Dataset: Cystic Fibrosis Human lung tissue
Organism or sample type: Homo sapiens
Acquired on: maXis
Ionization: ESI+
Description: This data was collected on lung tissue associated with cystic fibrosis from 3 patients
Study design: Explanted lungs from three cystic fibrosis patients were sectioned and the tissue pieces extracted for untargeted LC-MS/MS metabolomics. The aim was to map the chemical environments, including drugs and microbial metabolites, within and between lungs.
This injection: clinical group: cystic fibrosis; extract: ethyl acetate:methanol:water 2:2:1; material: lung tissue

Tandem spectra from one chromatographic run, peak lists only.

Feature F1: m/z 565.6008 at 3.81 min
565.6024  100, 409.2039  11, 262.1358  10, 240.1329  18, 226.1159  18, 213.0839  17, 195.1103  10, 147.1144  13, 130.0873  15, 129.1020  19

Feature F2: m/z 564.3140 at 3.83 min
409.2027  34, 373.1642  20, 344.1305  32, 262.1345  37, 240.1322  52, 226.1163  41, 213.0849  25, 201.0809  23, 185.0905  30, 129.1021  100

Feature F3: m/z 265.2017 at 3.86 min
265.2018  100, 256.1962  4, 244.1774  42, 235.1720  22, 215.1754  7, 207.1583  11, 206.1679  8, 205.1622  5, 198.1539  22, 169.0971  4

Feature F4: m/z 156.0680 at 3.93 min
156.0676  100, 133.0395  4, 130.0681  5, 122.0561  9, 121.0452  6, 115.0466  7, 114.0396  8, 109.0469  6, 102.0415  3

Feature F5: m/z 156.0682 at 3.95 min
156.0670  100, 134.0372  5, 130.0717  15, 121.0456  8, 115.0467  19, 114.0414  8, 102.0405  8

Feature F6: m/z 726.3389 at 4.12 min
726.3394  100, 657.2834  8, 544.2108  9, 294.1774  7, 244.1288  17, 243.1338  9, 240.1334  14, 226.1174  16, 209.0879  10, 129.1024  66

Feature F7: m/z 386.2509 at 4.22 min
386.2502  100, 158.1167  9

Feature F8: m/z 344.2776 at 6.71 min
344.2773  100, 285.2023  16

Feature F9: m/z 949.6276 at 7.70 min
518.3228  12, 498.3458  7, 498.2638  8, 497.3427  21, 496.3394  100, 479.3177  6, 478.3275  7, 185.0739  7, 184.0723  30, 104.1078  12

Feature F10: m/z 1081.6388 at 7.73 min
1081.6477  35, 1015.6612  8, 1014.6552  13, 1013.6526  32, 599.4424  7, 520.3263  8, 519.3253  36, 518.3197  100, 459.2463  21, 104.1067  15

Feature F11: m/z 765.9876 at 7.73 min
763.4812  7, 762.9751  6, 520.3324  10, 519.3255  28, 518.3215  100, 460.2531  12, 459.2468  44, 313.2690  4, 105.1111  9, 104.1085  14

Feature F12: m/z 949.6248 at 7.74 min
519.3179  8, 518.3164  11, 498.3446  5, 497.3396  22, 496.3384  100, 478.3219  5, 459.2461  4, 258.1057  4, 184.0719  37, 104.1073  9

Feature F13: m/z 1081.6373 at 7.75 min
1081.6378  32, 1015.6588  6, 1014.6544  14, 1013.6491  20, 932.5665  6, 520.3206  9, 519.3214  43, 518.3187  100, 459.2507  10, 104.1060  15

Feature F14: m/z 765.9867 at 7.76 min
520.3224  4, 519.3217  27, 518.3205  100, 496.3348  5, 460.2497  13, 459.2462  43, 313.2677  4, 104.1072  24

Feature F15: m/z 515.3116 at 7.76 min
515.3126  14, 460.2483  9, 459.2462  100, 415.2205  5, 313.2705  31, 146.9815  21, 104.1072  33

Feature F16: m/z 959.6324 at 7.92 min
545.3386  7, 544.3284  10, 524.3642  11, 523.3554  26, 522.3539  100, 483.3568  6, 482.3551  10, 480.3477  8, 184.0705  28, 104.1083  19

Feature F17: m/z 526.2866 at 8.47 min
526.2869  38, 524.3690  100, 466.2336  10, 465.2314  22, 341.2975  16, 185.0744  8, 184.0724  86, 167.9772  11, 124.9348  10, 104.1065  12

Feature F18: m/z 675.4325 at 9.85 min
675.4306  43, 373.2111  7, 350.2165  25, 349.2100  100, 184.0734  29, 124.9982  5

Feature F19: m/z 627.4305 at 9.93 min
627.4287  35, 350.2112  19, 349.2091  100, 326.2111  5, 325.2100  53

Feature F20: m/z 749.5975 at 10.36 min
747.5884  7, 746.5953  8, 746.5500  3, 745.5844  5, 605.5616  4, 185.0768  11, 184.0721  100, 125.0038  8

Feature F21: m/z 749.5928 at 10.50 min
749.5964  14, 747.6144  5, 746.5884  8, 745.5957  6, 605.5660  8, 185.0772  9, 184.0721  100

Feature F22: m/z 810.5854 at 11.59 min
810.5972  6, 311.2585  4, 200.9513  5, 184.0724  100, 146.9821  6, 125.0013  3

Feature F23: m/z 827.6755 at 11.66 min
825.6547  7, 824.6455  7, 823.6494  8, 624.8666  6, 284.9288  6, 200.9530  6, 185.0768  7, 184.0725  100, 146.9824  5, 125.0014  8

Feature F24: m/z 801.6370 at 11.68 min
801.6450  6, 799.6442  9, 797.6119  8, 596.4618  9, 185.0783  6, 184.0732  100, 146.9823  16, 125.0008  5

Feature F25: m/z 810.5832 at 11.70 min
810.5948  5, 742.5504  3, 337.2663  4, 200.9524  8, 185.0743  4, 184.0726  100, 146.9816  5, 125.0005  5

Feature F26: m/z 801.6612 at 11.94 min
799.6588  4, 617.4475  4, 185.0738  8, 184.0717  100, 146.9813  6, 125.0001  5

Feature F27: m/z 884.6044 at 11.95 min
884.6024  100, 882.5203  3, 881.5016  6, 723.5382  4, 625.5111  3, 599.4890  3, 365.1037  5, 284.0188  3, 283.0160  8, 184.0735  3

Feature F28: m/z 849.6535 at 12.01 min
849.6443  12, 576.5048  25, 575.5038  63, 263.2337  14, 185.0755  9, 184.0735  100, 125.0030  8

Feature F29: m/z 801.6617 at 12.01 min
799.6599  5, 798.6225  5, 741.4485  5, 618.4516  3, 617.4544  8, 513.2397  6, 185.0743  11, 184.0724  100, 146.9823  6, 124.9993  4

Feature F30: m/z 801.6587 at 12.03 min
798.6222  5, 185.0743  5, 184.0713  100, 166.0594  4, 146.9796  3, 124.9966  6

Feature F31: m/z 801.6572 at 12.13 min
801.6576  5, 799.5955  3, 798.6289  5, 185.0776  7, 184.0723  100, 146.9787  5, 125.0002  5

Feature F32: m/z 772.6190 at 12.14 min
772.6196  39, 770.5929  6, 770.5077  5, 769.5888  11, 769.4948  7, 768.5870  7, 185.0763  8, 184.0718  100, 146.9810  6, 124.9995  6

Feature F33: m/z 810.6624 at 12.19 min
810.6617  9, 793.6354  6, 624.4877  9, 623.4985  15, 361.2750  7, 339.2865  11, 217.1780  7, 185.0738  7, 184.0726  100, 145.1248  8

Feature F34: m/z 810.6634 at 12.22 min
624.5052  6, 623.5109  12, 361.2754  4, 339.2872  6, 200.9476  4, 185.0755  5, 184.0717  100, 146.9837  4, 145.1197  5, 125.0019  5

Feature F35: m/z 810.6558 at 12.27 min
808.6080  8, 808.4790  7, 743.5535  7, 669.4858  4, 404.9128  5, 387.2903  6, 361.2707  5, 339.2841  5, 200.9541  8, 184.0727  100

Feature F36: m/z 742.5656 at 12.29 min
742.5670  11, 740.5514  5, 738.5426  5, 683.5052  4, 598.4857  3, 336.9141  4, 185.0759  11, 184.0723  100, 146.9815  4

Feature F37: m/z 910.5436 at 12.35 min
910.5441  36, 776.5056  7, 649.5118  13, 630.5450  7, 629.5341  11, 628.5305  14, 342.3081  8, 341.3015  11, 283.0165  100, 203.0519  8

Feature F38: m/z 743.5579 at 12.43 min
743.5637  3, 726.5026  5, 619.4979  4, 551.4833  4, 195.0016  8, 185.0741  7, 184.0714  100, 146.9819  7, 125.0035  8, 98.9837  4

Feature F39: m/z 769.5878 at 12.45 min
769.5907  14, 766.4584  6, 701.4733  9, 576.5041  10, 575.5004  6, 313.2796  6, 194.9994  21, 184.0716  100, 146.9805  11, 124.9989  6

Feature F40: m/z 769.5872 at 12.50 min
769.5959  14, 765.5229  5, 709.5143  7, 577.5016  6, 576.4996  7, 575.5007  5, 195.0017  26, 185.0737  9, 184.0724  100, 146.9799  17

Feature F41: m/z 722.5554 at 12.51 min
722.5564  77, 720.5923  38, 549.4921  5, 543.4392  6, 521.4531  6, 211.2018  4, 185.0771  7, 184.0716  100, 146.9817  12, 125.0021  10

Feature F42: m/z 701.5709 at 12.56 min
682.5558  3, 520.5038  3, 264.2672  13, 185.0780  7, 184.0722  100, 146.9810  3, 124.9999  4

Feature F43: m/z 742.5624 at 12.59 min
742.5706  12, 600.5027  5, 599.5006  9, 313.2717  9, 194.9987  16, 185.0790  7, 184.0716  100, 124.9967  6

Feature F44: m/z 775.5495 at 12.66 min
775.5566  6, 773.6195  12, 772.6184  12, 772.5114  5, 371.0997  5, 340.2888  11, 339.2865  12, 186.0793  7, 185.0784  9, 184.0733  100

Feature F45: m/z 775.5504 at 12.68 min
773.6220  10, 772.6185  14, 772.5123  6, 771.5043  5, 726.5107  6, 340.2874  7, 339.2891  22, 185.0736  7, 184.0722  100, 124.9981  7

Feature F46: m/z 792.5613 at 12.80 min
757.5288  7, 726.5076  6, 601.5126  10, 437.2029  8, 340.2905  26, 339.2873  100, 194.9969  7, 184.0729  33, 146.9809  6, 130.1566  7

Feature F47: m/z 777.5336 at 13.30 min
774.6163  4, 185.0738  6, 184.0724  100

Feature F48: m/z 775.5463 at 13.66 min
773.6146  12, 772.6174  16, 772.5159  12, 771.5159  12, 596.4782  9, 390.2689  11, 386.2759  10, 195.0003  23, 184.0722  100, 146.9819  35

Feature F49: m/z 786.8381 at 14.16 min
784.5050  9, 650.8613  10, 648.4973  7, 647.5049  17, 599.4996  9, 582.8674  10, 247.1188  9, 242.9354  8, 185.0780  9, 184.0717  100

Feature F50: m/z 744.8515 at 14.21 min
742.5576  10, 741.5269  10, 607.5134  8, 540.8975  9, 472.8996  15, 336.9314  12, 226.9474  12, 200.9525  28, 184.0720  100, 164.0087  10

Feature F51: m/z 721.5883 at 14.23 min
721.5865  20, 719.5666  17, 583.5084  22, 484.2851  15, 364.2569  28, 361.2702  55, 279.2660  10, 266.2841  12, 185.0769  14, 184.0708  100

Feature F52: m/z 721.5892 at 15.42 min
666.4761  20, 583.5053  47, 542.4893  56, 365.2649  19, 364.2570  47, 362.2738  21, 361.2716  100, 184.0708  81, 146.9805  33, 135.1158  18

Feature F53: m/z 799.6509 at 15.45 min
799.6584  11, 797.5788  5, 796.6127  8, 542.4942  7, 185.0720  8, 184.0713  100, 146.9825  9

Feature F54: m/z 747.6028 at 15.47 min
747.6066  24, 609.5208  8, 542.4955  9, 390.2729  10, 387.2903  8, 364.2585  12, 185.0710  12, 184.0716  100, 145.0975  8, 120.9668  10

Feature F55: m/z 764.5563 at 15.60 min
764.5605  28, 762.5989  13, 762.5193  3, 725.5527  5, 625.5154  4, 185.0748  8, 184.0721  100, 125.0000  6

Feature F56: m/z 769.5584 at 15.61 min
769.5573  15, 767.5407  6, 765.5665  7, 631.4959  5, 625.5129  5, 186.0744  5, 185.0754  9, 184.0717  100, 167.9803  8, 146.9793  12

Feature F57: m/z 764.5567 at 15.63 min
764.5577  17, 762.6011  14, 725.5548  3, 625.5216  4, 625.5070  3, 185.0726  7, 184.0723  100, 146.9815  4

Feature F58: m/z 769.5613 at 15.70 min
769.5712  9, 767.5667  7, 766.5645  15, 756.5428  6, 703.5765  8, 625.5273  7, 595.4711  6, 184.0726  100, 146.9819  7, 124.9982  7

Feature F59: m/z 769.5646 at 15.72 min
769.5552  5, 767.5584  7, 766.5544  10, 756.5655  6, 725.5580  6, 625.5225  9, 463.2242  5, 185.0756  9, 184.0722  100, 146.9811  10

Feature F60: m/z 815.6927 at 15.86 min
815.6907  7, 813.6780  14, 813.5760  4, 812.6567  4, 812.5965  3, 811.5943  4, 804.5417  4, 185.0741  6, 184.0724  100, 146.9818  3

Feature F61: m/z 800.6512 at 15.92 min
800.6630  10, 798.6401  9, 745.4689  12, 622.4882  13, 621.4855  55, 599.4968  12, 313.2703  20, 185.0767  16, 184.0718  100, 146.9817  46

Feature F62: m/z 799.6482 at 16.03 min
788.6102  8, 782.5690  13, 745.4664  7, 622.4917  7, 621.4896  21, 599.5073  14, 186.0768  9, 185.0734  12, 184.0723  100, 146.9812  37

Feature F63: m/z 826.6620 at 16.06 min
826.6572  32, 824.6412  16, 804.5456  13, 771.5004  13, 647.5003  67, 625.5135  13, 339.2871  21, 185.0772  10, 184.0723  100, 146.9812  57

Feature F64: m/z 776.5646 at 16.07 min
776.5651  13, 774.6083  5, 773.6152  6, 772.6223  9, 772.5349  6, 728.5280  6, 387.2812  7, 185.0764  7, 184.0720  100, 146.9831  8

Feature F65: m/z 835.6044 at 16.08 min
835.6077  20, 833.5774  17, 832.5717  23, 831.5739  12, 830.5557  7, 805.5535  5, 804.5372  6, 185.0733  7, 184.0709  100, 146.9797  9

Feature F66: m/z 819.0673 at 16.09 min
816.5960  11, 815.6446  10, 809.5801  10, 808.5834  14, 805.5487  15, 804.5453  30, 771.4967  10, 647.4959  11, 184.0713  100, 146.9792  11

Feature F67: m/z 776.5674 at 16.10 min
776.5702  15, 774.6274  7, 773.6515  8, 773.6108  8, 754.5041  7, 728.5209  10, 725.5492  6, 185.0740  8, 184.0709  100, 146.9810  10

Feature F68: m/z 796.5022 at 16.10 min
796.4998  8, 794.5062  6, 793.5897  11, 784.5740  6, 783.5743  12, 782.5636  17, 622.4855  7, 621.4806  9, 184.0719  100, 146.9799  18

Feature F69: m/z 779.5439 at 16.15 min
185.0760  4, 184.0740  100

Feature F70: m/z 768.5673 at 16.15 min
768.5738  6, 766.5717  12, 732.5572  7, 729.5231  6, 728.5150  15, 707.5372  7, 706.5341  11, 185.0755  8, 184.0726  100, 146.9818  15

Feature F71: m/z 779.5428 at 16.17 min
185.0756  3, 184.0738  100

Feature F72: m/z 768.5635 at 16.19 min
768.5711  9, 766.5676  7, 754.5303  11, 729.5208  8, 728.5192  23, 707.5406  7, 628.5402  7, 185.0757  11, 184.0728  100, 146.9813  16

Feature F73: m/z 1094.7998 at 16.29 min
755.5424  39, 754.5319  73, 733.5582  17, 732.5539  37, 729.5275  32, 728.5198  47, 695.4631  20, 669.4475  22, 571.4675  19, 184.0724  100

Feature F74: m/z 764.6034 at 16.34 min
764.6000  7, 762.5991  19, 761.5784  6, 755.5508  6, 754.5388  10, 729.5195  6, 728.5135  6, 185.0746  9, 184.0724  100, 146.9813  10

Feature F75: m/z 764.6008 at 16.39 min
764.6084  5, 762.5980  26, 761.5755  9, 760.5715  7, 755.5386  6, 754.5316  12, 185.0742  15, 184.0721  100, 146.9814  7, 124.9996  6

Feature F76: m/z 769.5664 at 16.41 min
755.5344  8, 754.5261  18, 732.5541  13, 728.5282  7, 627.5245  7, 621.4808  6, 597.4881  6, 185.0769  8, 184.0714  100, 146.9819  15

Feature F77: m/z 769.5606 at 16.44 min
758.5642  6, 756.5410  8, 755.5439  10, 754.5317  19, 733.5560  7, 732.5552  12, 627.5359  12, 597.4857  7, 184.0727  100, 146.9814  16

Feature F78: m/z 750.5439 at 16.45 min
750.5438  52, 747.6139  26, 695.4642  34, 611.5416  37, 571.4670  48, 549.4840  100, 387.2876  22, 185.0771  21, 184.0716  100, 146.9819  89

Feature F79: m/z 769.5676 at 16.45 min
755.5349  13, 754.5336  30, 732.5521  10, 695.4618  8, 628.5357  9, 627.5366  10, 621.4885  6, 571.4692  10, 184.0728  100, 146.9804  17

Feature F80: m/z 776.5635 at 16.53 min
776.5640  14, 774.6314  24, 773.6227  11, 754.5318  22, 728.5320  14, 597.4814  16, 575.4991  26, 571.4620  9, 184.0721  100, 146.9815  52

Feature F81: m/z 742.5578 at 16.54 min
734.5670  9, 733.5563  18, 732.5510  28, 729.5223  7, 728.5138  11, 601.5291  8, 549.4857  9, 184.0725  100, 146.9806  30, 124.9996  9

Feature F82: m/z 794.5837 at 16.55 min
794.5906  7, 792.5879  21, 780.5596  6, 754.5383  14, 729.5240  7, 728.5170  8, 651.5234  7, 185.0746  12, 184.0726  100, 146.9796  14

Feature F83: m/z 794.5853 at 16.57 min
792.5847  24, 791.5326  8, 790.6241  7, 780.5466  9, 755.5421  7, 754.5408  6, 728.5238  7, 185.0739  7, 184.0731  100, 146.9835  11

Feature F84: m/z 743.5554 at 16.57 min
733.5574  16, 732.5563  40, 728.5208  19, 706.5392  7, 602.5361  7, 601.5189  7, 571.4644  8, 184.0731  100, 146.9823  23, 124.9986  7

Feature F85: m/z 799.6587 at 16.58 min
796.5916  11, 796.5416  9, 781.5532  9, 780.5510  10, 754.5359  14, 728.5194  13, 597.5168  8, 185.0793  12, 184.0724  100, 146.9809  22

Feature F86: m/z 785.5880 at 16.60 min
785.5884  4, 783.5783  16, 782.5723  15, 781.5619  3, 185.0759  7, 184.0743  100, 146.9813  6, 125.0015  4

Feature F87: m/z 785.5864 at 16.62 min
785.5937  3, 783.5743  12, 782.5698  19, 781.5547  4, 185.0759  4, 184.0732  100, 146.9816  4, 125.0005  3

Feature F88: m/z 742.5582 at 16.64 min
733.5544  7, 732.5492  20, 729.5194  6, 728.5099  7, 727.5669  4, 706.5344  7, 549.4894  8, 185.0753  6, 184.0714  100, 146.9796  10

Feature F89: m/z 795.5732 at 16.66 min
795.5811  9, 793.5902  18, 792.5940  29, 781.5397  7, 780.5481  14, 754.5339  8, 653.5440  7, 605.5457  10, 184.0731  100, 146.9813  10

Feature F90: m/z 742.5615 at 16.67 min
742.5722  21, 733.5457  8, 732.5512  27, 729.5223  10, 728.5141  8, 727.5690  9, 601.5068  9, 571.4694  7, 184.0728  100, 146.9828  10

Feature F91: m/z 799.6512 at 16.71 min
797.5966  10, 796.5280  12, 781.5571  13, 780.5396  15, 755.5311  13, 754.5234  14, 185.0732  12, 184.0727  100, 146.9819  14, 124.9983  8

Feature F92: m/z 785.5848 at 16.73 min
785.5842  9, 783.5695  8, 782.5621  8, 781.5516  3, 185.0752  6, 184.0724  100, 146.9808  7, 124.9988  5

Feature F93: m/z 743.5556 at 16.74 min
732.5464  16, 729.5217  9, 728.5200  16, 707.5289  6, 601.5151  10, 571.4540  7, 185.0747  10, 184.0720  100, 146.9822  14, 125.0004  5

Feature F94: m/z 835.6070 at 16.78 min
835.5945  15, 781.5480  8, 780.5633  19, 653.5516  7, 652.5316  7, 651.5369  6, 207.9954  17, 185.0725  13, 184.0728  100, 146.9841  9

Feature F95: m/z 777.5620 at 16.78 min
774.6330  7, 754.5388  8, 721.4736  12, 598.4853  11, 597.4846  45, 576.5052  8, 575.5016  40, 239.2365  7, 184.0726  44, 146.9811  100

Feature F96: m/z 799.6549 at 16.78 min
797.5248  9, 796.5846  7, 782.5693  9, 780.5546  15, 729.5192  11, 728.5202  10, 195.0014  10, 185.0753  18, 184.0718  100, 146.9800  21

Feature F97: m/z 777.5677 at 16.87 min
754.5347  5, 721.4786  11, 598.4878  12, 597.4852  34, 576.5043  8, 575.5021  35, 465.2419  6, 441.2355  6, 184.0728  28, 146.9820  100

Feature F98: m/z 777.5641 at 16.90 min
775.6346  7, 754.5284  8, 721.4799  14, 598.4894  21, 597.4816  39, 576.5138  17, 575.4977  29, 465.2353  10, 184.0713  45, 146.9815  100

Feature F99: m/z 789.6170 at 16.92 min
789.6181  16, 787.5866  3, 786.5889  9, 785.5898  11, 780.5500  5, 186.0763  5, 185.0761  12, 184.0725  100, 146.9814  5, 124.9994  5

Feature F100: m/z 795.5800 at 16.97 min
795.5712  5, 793.5968  22, 792.5989  17, 781.5535  11, 780.5562  20, 747.4901  6, 606.5551  11, 605.5516  21, 184.0733  100, 146.9813  8

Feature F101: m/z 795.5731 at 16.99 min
793.5865  16, 792.5852  24, 781.5499  9, 780.5471  29, 605.5436  19, 597.4811  11, 575.4899  8, 185.0751  9, 184.0722  100, 146.9807  15

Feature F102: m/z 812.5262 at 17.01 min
812.5170  28, 810.5912  15, 809.5831  16, 808.5749  11, 628.5361  7, 627.5327  14, 185.0738  8, 184.0717  100, 146.9811  14, 124.9999  5

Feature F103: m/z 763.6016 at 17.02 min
761.5803  4, 760.5721  14, 759.5717  18, 185.0755  10, 184.0719  100, 124.9987  3

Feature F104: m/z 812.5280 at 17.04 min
812.5239  17, 810.5911  14, 809.5847  20, 808.5790  17, 628.5332  5, 627.5358  13, 185.0753  9, 184.0724  100, 146.9807  10, 125.0003  5

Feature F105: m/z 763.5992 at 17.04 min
761.5793  4, 760.5731  14, 759.5720  19, 627.5346  4, 186.0764  5, 185.0751  11, 184.0727  100, 124.9999  4

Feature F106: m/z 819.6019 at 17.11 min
816.6822  7, 816.5468  8, 815.6918  5, 780.5618  8, 755.5388  6, 754.5428  10, 571.4530  9, 549.4910  5, 184.0712  100, 146.9806  11
